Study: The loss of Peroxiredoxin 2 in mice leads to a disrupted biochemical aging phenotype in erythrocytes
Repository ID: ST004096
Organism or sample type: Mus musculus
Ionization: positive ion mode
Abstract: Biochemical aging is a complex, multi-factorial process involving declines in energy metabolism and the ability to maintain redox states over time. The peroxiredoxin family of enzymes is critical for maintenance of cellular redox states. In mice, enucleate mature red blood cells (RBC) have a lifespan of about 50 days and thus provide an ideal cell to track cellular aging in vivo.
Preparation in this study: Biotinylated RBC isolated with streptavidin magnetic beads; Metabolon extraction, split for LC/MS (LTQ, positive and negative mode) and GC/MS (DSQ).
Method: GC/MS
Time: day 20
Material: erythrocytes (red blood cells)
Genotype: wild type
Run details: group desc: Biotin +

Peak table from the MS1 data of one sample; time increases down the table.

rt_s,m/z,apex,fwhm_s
1065,251.1,6.4e4,2
1065,339.9,6.0e4,2
1065,280.1,8.7e4,5
1065,266.0,6.8e4,6
1066,103.2,7.1e4,2
1066,78.2,6.0e4,1
1066,206.3,2.9e5,3
1066,383.3,6.7e4,1
1066,249.1,1.3e5,2
1066,203.0,7.4e4,3
1067,190.7,1.5e5,3
1067,266.6,1.0e5,1
1067,204.8,1.0e5,2
1067,165.0,7.1e4,1
1068,192.1,1.2e5,4
1068,133.9,6.7e4,1
1068,428.9,1.2e5,1
1068,329.0,6.7e4,1
1068,194.7,6.7e4,2
1068,203.8,6.4e4,2
1068,268.1,7.5e4,2
1068,239.2,6.9e4,1
1068,416.2,6.7e4,2
1069,132.4,6.5e4,3
1069,219.2,7.5e4,1
1069,196.7,7.0e4,2
1069,148.1,1.1e5,4
1069,117.6,6.3e4,2
1070,194.2,8.4e4,3
1070,55.1,6.9e4,7
1070,251.1,6.7e4,3
1070,293.3,6.0e4,1
1070,430.2,8.6e4,4
1070,131.1,6.3e4,5
1070,76.4,6.3e4,2
1070,177.1,8.2e4,3
1071,204.7,1.1e5,4
1071,67.0,7.0e4,1
1071,327.4,7.1e4,1
1071,269.1,6.3e4,6
1071,252.6,6.1e4,2
1071,280.1,1.2e5,2
1071,149.1,8.1e4,2
1071,176.7,6.9e4,1
1072,339.1,6.2e4,1
1072,266.4,9.6e4,3
1072,135.0,8.5e4,3
1072,163.2,7.0e4,2
1072,59.1,9.5e4,2
1072,145.6,7.3e4,2
1072,87.0,7.3e4,3
1072,357.2,6.2e4,2
1073,279.1,8.3e4,2
1073,116.9,7.8e4,1
1073,203.9,9.6e4,4
1073,249.0,8.4e4,2
1073,96.8,7.6e4,1
1073,197.2,8.3e4,2
1074,340.6,2.7e5,2
1074,179.1,7.4e4,2
1074,280.2,1.3e5,3
1074,401.0,7.7e4,2
1074,402.1,6.1e4,1
1075,431.1,8.6e4,1
1075,268.1,6.6e4,3
1075,223.1,6.3e4,2
1075,210.1,1.2e5,1
1076,205.7,1.7e5,4
1076,70.3,7.2e4,1
1076,119.1,8.5e4,12
1076,280.5,2.0e5,2
1076,189.2,6.0e4,3
1076,266.6,1.4e5,2
1076,339.5,7.0e4,3
1076,195.1,6.6e4,1
1077,146.2,1.1e5,3
1077,55.1,7.5e4,2
1077,340.2,6.8e4,2
1077,179.1,6.4e4,3
1077,431.1,7.2e4,1
1078,72.0,9.3e4,2
1078,117.2,6.1e4,2
1078,356.1,7.5e4,5
1078,429.2,1.5e5,3
1078,329.0,6.4e4,2
1079,132.8,1.3e5,2
1079,253.2,7.6e4,3
1079,251.1,7.6e4,6
1079,103.4,6.3e4,2
1079,399.4,6.1e4,1
1079,219.2,6.7e4,1
1080,176.9,8.8e4,2
1080,266.2,8.6e4,2
1080,72.4,1.9e5,1
1080,294.6,7.1e4,2
1081,145.1,6.7e4,2
1081,163.0,9.7e4,1
1081,78.2,6.6e4,2
1082,399.0,7.9e4,1
